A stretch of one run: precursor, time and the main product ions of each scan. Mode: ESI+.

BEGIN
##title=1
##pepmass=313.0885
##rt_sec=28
|| m/z (Th) || INTENSITY (%) ||
|| 120.0800 || 6 ||
|| 149.0209 || 12 ||
|| 153.0130 || 6 ||
|| 167.0696 || 8 ||
|| 185.0429 || 13 ||
|| 186.9684 || 5 ||
|| 190.0896 || 5 ||
|| 198.1120 || 11 ||
|| 198.9661 || 5 ||
|| 223.0518 || 9 ||
|| 294.1318 || 13 ||
|| 295.0804 || 12 ||
|| 311.0724 || 42 ||
|| 313.0886 || 100 ||
END

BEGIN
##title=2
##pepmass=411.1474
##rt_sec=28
|| m/z (Th) || INTENSITY (%) ||
|| 203.0526 || 26 ||
|| 231.0835 || 100 ||
|| 232.0868 || 10 ||
END

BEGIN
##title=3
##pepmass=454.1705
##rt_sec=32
|| m/z (Th) || INTENSITY (%) ||
|| 120.0803 || 100 ||
|| 121.0835 || 10 ||
|| 131.0489 || 5 ||
|| 149.0591 || 9 ||
|| 166.0856 || 79 ||
|| 167.0883 || 10 ||
END

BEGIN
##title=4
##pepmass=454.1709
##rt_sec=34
|| m/z (Th) || INTENSITY (%) ||
|| 120.0801 || 100 ||
|| 121.0843 || 10 ||
|| 127.0378 || 5 ||
|| 131.0487 || 7 ||
|| 149.0577 || 9 ||
|| 166.0854 || 97 ||
|| 167.0883 || 10 ||
END

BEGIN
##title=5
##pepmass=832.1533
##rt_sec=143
|| m/z (Th) || INTENSITY (%) ||
|| 211.1298 || 100 ||
|| 212.1327 || 11 ||
|| 644.0128 || 16 ||
END

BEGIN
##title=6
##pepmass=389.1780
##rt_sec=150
|| m/z (Th) || INTENSITY (%) ||
|| 227.1243 || 15 ||
|| 228.1278 || 2 ||
|| 389.1786 || 100 ||
END

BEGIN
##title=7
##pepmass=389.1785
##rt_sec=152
|| m/z (Th) || INTENSITY (%) ||
|| 227.1260 || 11 ||
|| 389.1782 || 100 ||
END

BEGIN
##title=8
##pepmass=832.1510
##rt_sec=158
|| m/z (Th) || INTENSITY (%) ||
|| 211.1299 || 100 ||
|| 212.1330 || 11 ||
|| 644.0123 || 15 ||
END

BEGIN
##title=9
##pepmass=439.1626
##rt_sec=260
|| m/z (Th) || INTENSITY (%) ||
|| 221.0485 || 12 ||
|| 239.0590 || 58 ||
|| 240.0618 || 8 ||
|| 257.0691 || 100 ||
|| 258.0726 || 7 ||
|| 275.0800 || 60 ||
|| 276.0833 || 5 ||
|| 439.1617 || 7 ||
END

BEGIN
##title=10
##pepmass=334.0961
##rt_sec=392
|| m/z (Th) || INTENSITY (%) ||
|| 105.0335 || 30 ||
|| 149.0590 || 100 ||
|| 150.0634 || 10 ||
END

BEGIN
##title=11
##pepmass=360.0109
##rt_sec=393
|| m/z (Th) || INTENSITY (%) ||
|| 105.0331 || 21 ||
|| 149.0591 || 100 ||
|| 150.0622 || 12 ||
END

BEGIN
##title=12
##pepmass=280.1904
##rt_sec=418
|| m/z (Th) || INTENSITY (%) ||
|| 109.1012 || 4 ||
|| 150.0912 || 12 ||
|| 152.1047 || 9 ||
|| 194.0785 || 5 ||
|| 195.0862 || 14 ||
|| 224.1273 || 100 ||
|| 225.1292 || 14 ||
|| 280.1908 || 41 ||
END

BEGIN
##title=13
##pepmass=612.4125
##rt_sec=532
|| m/z (Th) || INTENSITY (%) ||
|| 612.4132 || 100 ||
END

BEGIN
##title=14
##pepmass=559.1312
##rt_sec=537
|| m/z (Th) || INTENSITY (%) ||
|| 223.0579 || 4 ||
|| 225.0616 || 6 ||
|| 226.0445 || 4 ||
|| 227.0419 || 4 ||
|| 287.0074 || 3 ||
|| 300.0616 || 3 ||
|| 301.0600 || 5 ||
|| 355.0675 || 5 ||
|| 356.0657 || 5 ||
|| 357.0686 || 14 ||
|| 559.1313 || 100 ||
END

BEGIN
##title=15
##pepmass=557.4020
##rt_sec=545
|| m/z (Th) || INTENSITY (%) ||
|| 311.2999 || 5 ||
|| 557.4005 || 100 ||
END

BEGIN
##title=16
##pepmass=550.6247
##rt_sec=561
|| m/z (Th) || INTENSITY (%) ||
|| 203.0550 || 7 ||
|| 548.4905 || 5 ||
|| 550.6292 || 100 ||
END

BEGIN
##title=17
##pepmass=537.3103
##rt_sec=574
|| m/z (Th) || INTENSITY (%) ||
|| 181.1226 || 9 ||
|| 208.1348 || 5 ||
|| 236.1277 || 12 ||
|| 282.2782 || 8 ||
|| 537.3102 || 100 ||
END

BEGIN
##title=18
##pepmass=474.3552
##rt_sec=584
|| m/z (Th) || INTENSITY (%) ||
|| 250.1042 || 5 ||
|| 362.2299 || 19 ||
|| 363.2305 || 5 ||
|| 414.2776 || 3 ||
|| 472.3394 || 5 ||
|| 474.3565 || 100 ||
END

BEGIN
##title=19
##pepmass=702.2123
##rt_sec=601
|| m/z (Th) || INTENSITY (%) ||
|| 167.0543 || 9 ||
|| 223.0632 || 49 ||
|| 224.0615 || 8 ||
|| 225.0435 || 12 ||
|| 266.9983 || 10 ||
|| 281.0500 || 21 ||
|| 285.0073 || 23 ||
|| 297.0791 || 9 ||
|| 299.0613 || 38 ||
|| 300.0624 || 10 ||
|| 341.0168 || 18 ||
|| 355.0694 || 100 ||
|| 356.0699 || 33 ||
|| 357.0688 || 17 ||
|| 359.0278 || 30 ||
|| 360.0288 || 12 ||
|| 371.1029 || 27 ||
|| 372.0976 || 8 ||
|| 429.0877 || 20 ||
|| 430.0925 || 9 ||
|| 577.5180 || 32 ||
|| 578.5212 || 12 ||
END

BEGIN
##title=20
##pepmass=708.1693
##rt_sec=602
|| m/z (Th) || INTENSITY (%) ||
|| 223.0624 || 3 ||
|| 224.0632 || 2 ||
|| 225.0563 || 3 ||
|| 283.0481 || 3 ||
|| 299.0761 || 4 ||
|| 300.0627 || 6 ||
|| 301.0587 || 3 ||
|| 302.0603 || 3 ||
|| 355.0662 || 5 ||
|| 356.0703 || 7 ||
|| 357.0663 || 12 ||
|| 358.0706 || 7 ||
|| 360.0280 || 3 ||
|| 361.0275 || 3 ||
|| 362.0236 || 3 ||
|| 373.1034 || 3 ||
|| 431.0874 || 3 ||
|| 432.0928 || 2 ||
|| 447.1161 || 3 ||
|| 578.5190 || 4 ||
|| 708.1697 || 100 ||
END

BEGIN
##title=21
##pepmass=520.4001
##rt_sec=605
|| m/z (Th) || INTENSITY (%) ||
|| 149.0954 || 10 ||
|| 181.1214 || 6 ||
|| 190.1228 || 7 ||
|| 191.1047 || 18 ||
|| 208.0621 || 4 ||
|| 209.1157 || 9 ||
|| 232.1316 || 11 ||
|| 250.1425 || 100 ||
|| 251.1484 || 13 ||
|| 278.1390 || 20 ||
|| 279.1384 || 4 ||
|| 296.1517 || 15 ||
|| 297.1504 || 7 ||
|| 408.2746 || 17 ||
|| 409.2794 || 6 ||
|| 520.3981 || 63 ||
END

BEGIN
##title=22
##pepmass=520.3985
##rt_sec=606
|| m/z (Th) || INTENSITY (%) ||
|| 149.0969 || 13 ||
|| 163.1101 || 4 ||
|| 181.1218 || 4 ||
|| 190.1215 || 7 ||
|| 191.1050 || 14 ||
|| 209.1154 || 5 ||
|| 232.1312 || 8 ||
|| 250.1426 || 100 ||
|| 251.1480 || 20 ||
|| 278.1376 || 18 ||
|| 279.1460 || 4 ||
|| 296.1489 || 29 ||
|| 408.2751 || 14 ||
|| 409.2852 || 6 ||
|| 520.4008 || 47 ||
END

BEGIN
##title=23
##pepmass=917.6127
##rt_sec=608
|| m/z (Th) || INTENSITY (%) ||
|| 259.1704 || 7 ||
|| 415.1749 || 91 ||
|| 416.1776 || 25 ||
|| 471.2379 || 98 ||
|| 472.2405 || 25 ||
|| 527.3007 || 100 ||
|| 528.3033 || 32 ||
|| 529.3082 || 6 ||
|| 563.2280 || 20 ||
|| 564.2290 || 7 ||
|| 581.2375 || 35 ||
|| 582.2416 || 14 ||
|| 583.3625 || 11 ||
|| 619.2902 || 15 ||
|| 620.2935 || 6 ||
|| 637.3000 || 20 ||
|| 638.3041 || 8 ||
|| 675.3515 || 17 ||
|| 676.3573 || 8 ||
|| 693.3619 || 11 ||
|| 731.4150 || 18 ||
|| 732.4149 || 9 ||
END

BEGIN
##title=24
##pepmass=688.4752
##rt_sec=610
|| m/z (Th) || INTENSITY (%) ||
|| 216.1410 || 3 ||
|| 234.1478 || 4 ||
|| 244.1313 || 3 ||
|| 251.0915 || 11 ||
|| 280.1484 || 3 ||
|| 305.1660 || 3 ||
|| 308.1509 || 9 ||
|| 309.1552 || 2 ||
|| 433.2507 || 2 ||
|| 516.3334 || 5 ||
|| 576.3535 || 7 ||
|| 610.4756 || 3 ||
|| 628.4527 || 23 ||
|| 629.4568 || 7 ||
|| 630.4628 || 4 ||
|| 632.4405 || 4 ||
|| 685.4374 || 4 ||
|| 686.4579 || 11 ||
|| 688.4762 || 100 ||
END

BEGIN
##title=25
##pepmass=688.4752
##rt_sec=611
|| m/z (Th) || INTENSITY (%) ||
|| 244.1378 || 3 ||
|| 262.1434 || 5 ||
|| 290.1388 || 3 ||
|| 305.1712 || 3 ||
|| 308.1505 || 12 ||
|| 309.1558 || 5 ||
|| 516.3297 || 9 ||
|| 576.3554 || 7 ||
|| 628.4571 || 15 ||
|| 629.4568 || 5 ||
|| 630.4700 || 2 ||
|| 685.4282 || 5 ||
|| 686.4592 || 10 ||
|| 688.4760 || 100 ||
END

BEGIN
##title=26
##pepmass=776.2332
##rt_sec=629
|| m/z (Th) || INTENSITY (%) ||
|| 184.0719 || 22 ||
|| 223.0638 || 28 ||
|| 225.0454 || 11 ||
|| 267.0002 || 7 ||
|| 281.0502 || 18 ||
|| 285.0091 || 23 ||
|| 297.0829 || 12 ||
|| 299.0614 || 41 ||
|| 301.0582 || 9 ||
|| 341.0186 || 14 ||
|| 355.0683 || 100 ||
|| 356.0703 || 36 ||
|| 357.0728 || 15 ||
|| 359.0290 || 25 ||
|| 360.0294 || 9 ||
|| 371.1005 || 28 ||
|| 372.1018 || 14 ||
|| 373.0950 || 8 ||
|| 415.0341 || 6 ||
|| 429.0911 || 23 ||
|| 430.0866 || 12 ||
|| 445.1154 || 10 ||
END

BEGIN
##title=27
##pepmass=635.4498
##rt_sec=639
|| m/z (Th) || INTENSITY (%) ||
|| 203.0535 || 6 ||
|| 311.2874 || 6 ||
|| 521.3098 || 11 ||
|| 523.3246 || 19 ||
|| 524.3270 || 5 ||
|| 633.4337 || 22 ||
|| 635.4510 || 100 ||
END

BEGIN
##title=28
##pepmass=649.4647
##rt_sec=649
|| m/z (Th) || INTENSITY (%) ||
|| 167.0718 || 2 ||
|| 195.0606 || 3 ||
|| 213.0757 || 13 ||
|| 363.1758 || 2 ||
|| 365.1926 || 2 ||
|| 423.1982 || 2 ||
|| 425.2123 || 2 ||
|| 477.3151 || 3 ||
|| 535.3231 || 6 ||
|| 537.3399 || 14 ||
|| 538.3373 || 4 ||
|| 589.4419 || 7 ||
|| 590.4377 || 3 ||
|| 647.4506 || 30 ||
|| 649.4647 || 100 ||
END

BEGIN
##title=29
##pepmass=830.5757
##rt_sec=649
|| m/z (Th) || INTENSITY (%) ||
|| 270.1438 || 2 ||
|| 288.1545 || 2 ||
|| 307.1713 || 2 ||
|| 316.1526 || 2 ||
|| 334.1654 || 6 ||
|| 335.1690 || 2 ||
|| 352.1788 || 2 ||
|| 575.5108 || 3 ||
|| 577.5230 || 2 ||
|| 658.4277 || 4 ||
|| 659.4327 || 2 ||
|| 718.4462 || 2 ||
|| 719.4581 || 2 ||
|| 755.5001 || 7 ||
|| 756.5081 || 3 ||
|| 770.5519 || 8 ||
|| 771.5660 || 7 ||
|| 773.5136 || 2 ||
|| 774.5448 || 2 ||
|| 828.5596 || 9 ||
|| 830.5750 || 100 ||
END

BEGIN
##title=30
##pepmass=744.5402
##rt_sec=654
|| m/z (Th) || INTENSITY (%) ||
|| 184.0723 || 2 ||
|| 244.1350 || 3 ||
|| 251.0910 || 7 ||
|| 253.1081 || 2 ||
|| 262.1438 || 4 ||
|| 280.1589 || 2 ||
|| 290.1373 || 3 ||
|| 308.1517 || 7 ||
|| 309.1473 || 2 ||
|| 400.2465 || 2 ||
|| 460.2703 || 2 ||
|| 572.3941 || 5 ||
|| 573.3892 || 2 ||
|| 573.4958 || 2 ||
|| 603.5496 || 2 ||
|| 632.4219 || 4 ||
|| 633.4243 || 2 ||
|| 682.5135 || 2 ||
|| 684.5173 || 13 ||
|| 685.5266 || 6 ||
|| 742.5211 || 10 ||
|| 744.5383 || 100 ||
END

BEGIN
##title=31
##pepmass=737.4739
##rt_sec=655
|| m/z (Th) || INTENSITY (%) ||
|| 148.9995 || 2 ||
|| 216.1446 || 2 ||
|| 244.1309 || 2 ||
|| 290.1424 || 2 ||
|| 308.1465 || 4 ||
|| 345.1851 || 2 ||
|| 575.4291 || 5 ||
|| 737.4756 || 100 ||
END

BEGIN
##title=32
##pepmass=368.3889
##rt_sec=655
|| m/z (Th) || INTENSITY (%) ||
|| 102.0912 || 5 ||
|| 324.3279 || 8 ||
|| 368.3882 || 100 ||
END

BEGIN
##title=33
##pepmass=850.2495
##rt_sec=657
|| m/z (Th) || INTENSITY (%) ||
|| 149.0438 || 6 ||
|| 223.0640 || 21 ||
|| 281.0514 || 15 ||
|| 285.0104 || 16 ||
|| 297.0816 || 8 ||
|| 299.0626 || 24 ||
|| 300.0623 || 6 ||
|| 341.0176 || 10 ||
|| 342.0186 || 7 ||
|| 355.0700 || 100 ||
|| 356.0710 || 33 ||
|| 357.0687 || 14 ||
|| 359.0285 || 22 ||
|| 360.0303 || 6 ||
|| 371.1001 || 35 ||
|| 372.1014 || 10 ||
|| 373.0939 || 7 ||
|| 429.0895 || 18 ||
|| 430.0876 || 7 ||
|| 431.0899 || 6 ||
|| 445.1205 || 8 ||
|| 446.1241 || 5 ||
END

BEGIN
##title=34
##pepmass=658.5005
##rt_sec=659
|| m/z (Th) || INTENSITY (%) ||
|| 416.2389 || 1 ||
|| 417.2437 || 1 ||
|| 432.2320 || 1 ||
|| 434.2504 || 3 ||
|| 435.2635 || 1 ||
|| 544.3605 || 6 ||
|| 545.3741 || 1 ||
|| 546.3759 || 16 ||
|| 547.3789 || 5 ||
|| 548.3745 || 1 ||
|| 656.4876 || 18 ||
|| 658.5013 || 100 ||
END

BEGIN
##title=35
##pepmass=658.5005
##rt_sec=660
|| m/z (Th) || INTENSITY (%) ||
|| 209.0775 || 1 ||
|| 227.0917 || 1 ||
|| 265.1281 || 1 ||
|| 416.2363 || 2 ||
|| 434.2531 || 5 ||
|| 435.2594 || 2 ||
|| 546.3745 || 18 ||
|| 547.3785 || 8 ||
|| 548.3813 || 2 ||
|| 656.4858 || 3 ||
|| 658.5016 || 100 ||
END

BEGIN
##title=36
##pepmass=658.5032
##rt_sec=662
|| m/z (Th) || INTENSITY (%) ||
|| 434.2557 || 7 ||
|| 435.2536 || 5 ||
|| 544.3594 || 4 ||
|| 546.3731 || 25 ||
|| 547.3820 || 11 ||
|| 656.4883 || 21 ||
|| 658.5017 || 100 ||
END

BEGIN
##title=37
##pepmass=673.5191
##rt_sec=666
|| m/z (Th) || INTENSITY (%) ||
|| 177.0876 || 100 ||
|| 178.0880 || 13 ||
|| 193.1216 || 27 ||
|| 249.1439 || 5 ||
|| 265.1783 || 18 ||
|| 337.2359 || 59 ||
|| 338.2397 || 8 ||
|| 353.2689 || 7 ||
|| 425.3130 || 5 ||
|| 497.3855 || 11 ||
|| 498.3893 || 6 ||
|| 629.3729 || 33 ||
|| 630.3702 || 22 ||
END

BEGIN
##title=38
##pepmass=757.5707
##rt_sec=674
|| m/z (Th) || INTENSITY (%) ||
|| 184.0729 || 15 ||
|| 223.0621 || 3 ||
|| 431.2518 || 3 ||
|| 432.2351 || 3 ||
|| 515.3804 || 7 ||
|| 516.3851 || 3 ||
|| 645.4434 || 9 ||
|| 646.4524 || 3 ||
|| 757.5721 || 100 ||
END

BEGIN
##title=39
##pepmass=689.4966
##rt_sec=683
|| m/z (Th) || INTENSITY (%) ||
|| 465.2485 || 7 ||
|| 466.2480 || 4 ||
|| 467.2510 || 4 ||
|| 577.3701 || 25 ||
|| 578.3752 || 10 ||
|| 686.4390 || 43 ||
|| 687.4424 || 17 ||
|| 687.6376 || 23 ||
|| 689.5007 || 100 ||
END

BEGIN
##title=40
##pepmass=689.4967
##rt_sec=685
|| m/z (Th) || INTENSITY (%) ||
|| 241.0726 || 6 ||
|| 465.2493 || 11 ||
|| 467.2640 || 5 ||
|| 577.3744 || 18 ||
|| 578.3683 || 8 ||
|| 579.3858 || 20 ||
|| 580.3917 || 8 ||
|| 686.4418 || 55 ||
|| 687.4371 || 11 ||
|| 687.6414 || 5 ||
|| 689.4955 || 100 ||
END

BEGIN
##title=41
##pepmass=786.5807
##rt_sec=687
|| m/z (Th) || INTENSITY (%) ||
|| 124.0877 || 4 ||
|| 184.0707 || 9 ||
|| 646.5468 || 2 ||
|| 672.4474 || 3 ||
|| 674.4673 || 6 ||
|| 676.4720 || 2 ||
|| 783.6088 || 9 ||
|| 784.5745 || 21 ||
|| 786.5855 || 100 ||
END

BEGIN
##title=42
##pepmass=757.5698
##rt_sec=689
|| m/z (Th) || INTENSITY (%) ||
|| 184.0713 || 11 ||
|| 432.2350 || 3 ||
|| 433.2426 || 3 ||
|| 515.3860 || 4 ||
|| 543.3757 || 4 ||
|| 645.4482 || 8 ||
|| 646.4460 || 7 ||
|| 757.5710 || 100 ||
END

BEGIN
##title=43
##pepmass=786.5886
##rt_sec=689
|| m/z (Th) || INTENSITY (%) ||
|| 124.0806 || 3 ||
|| 184.0724 || 8 ||
|| 672.4351 || 4 ||
|| 674.4525 || 6 ||
|| 675.4479 || 3 ||
|| 783.6125 || 17 ||
|| 784.5728 || 21 ||
|| 784.6147 || 14 ||
|| 786.5839 || 100 ||
END

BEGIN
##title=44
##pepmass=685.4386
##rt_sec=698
|| m/z (Th) || INTENSITY (%) ||
|| 555.4446 || 5 ||
|| 683.4412 || 7 ||
|| 685.4333 || 100 ||
END

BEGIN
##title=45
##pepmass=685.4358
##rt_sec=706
|| m/z (Th) || INTENSITY (%) ||
|| 685.4362 || 100 ||
END

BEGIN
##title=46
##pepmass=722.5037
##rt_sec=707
|| m/z (Th) || INTENSITY (%) ||
|| 495.2661 || 8 ||
|| 551.3286 || 11 ||
|| 607.3912 || 10 ||
|| 663.4534 || 9 ||
|| 685.4359 || 100 ||
|| 686.4394 || 26 ||
END

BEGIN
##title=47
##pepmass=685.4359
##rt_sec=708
|| m/z (Th) || INTENSITY (%) ||
|| 685.4359 || 100 ||
END

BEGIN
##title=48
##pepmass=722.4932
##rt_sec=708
|| m/z (Th) || INTENSITY (%) ||
|| 495.2656 || 11 ||
|| 551.3290 || 13 ||
|| 552.3307 || 5 ||
|| 607.3919 || 12 ||
|| 608.3936 || 5 ||
|| 663.4540 || 8 ||
|| 664.4575 || 4 ||
|| 685.4355 || 100 ||
|| 686.4390 || 24 ||
END

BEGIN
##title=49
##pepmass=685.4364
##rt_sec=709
|| m/z (Th) || INTENSITY (%) ||
|| 685.4367 || 100 ||
END

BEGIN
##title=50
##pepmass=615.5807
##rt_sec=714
|| m/z (Th) || INTENSITY (%) ||
|| 615.5805 || 100 ||
END

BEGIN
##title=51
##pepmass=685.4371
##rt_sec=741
|| m/z (Th) || INTENSITY (%) ||
|| 683.4330 || 3 ||
|| 685.4364 || 100 ||
END

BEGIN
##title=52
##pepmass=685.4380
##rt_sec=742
|| m/z (Th) || INTENSITY (%) ||
|| 685.4357 || 100 ||
END

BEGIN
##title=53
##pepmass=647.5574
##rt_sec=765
|| m/z (Th) || INTENSITY (%) ||
|| 645.4595 || 3 ||
|| 647.5579 || 100 ||
END

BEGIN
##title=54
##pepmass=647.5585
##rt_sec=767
|| m/z (Th) || INTENSITY (%) ||
|| 647.4627 || 2 ||
|| 647.5604 || 100 ||
END

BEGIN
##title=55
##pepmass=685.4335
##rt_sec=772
|| m/z (Th) || INTENSITY (%) ||
|| 683.4341 || 4 ||
|| 685.4367 || 100 ||
END

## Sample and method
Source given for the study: food metagenome
MS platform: maXis
Preparation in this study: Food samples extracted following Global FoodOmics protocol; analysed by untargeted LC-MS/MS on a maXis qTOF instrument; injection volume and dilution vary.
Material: macadamia honey; grade A; product of USA; trader joe's
Method: dilution 1x
Study: GFOP - subsets - Qemistree
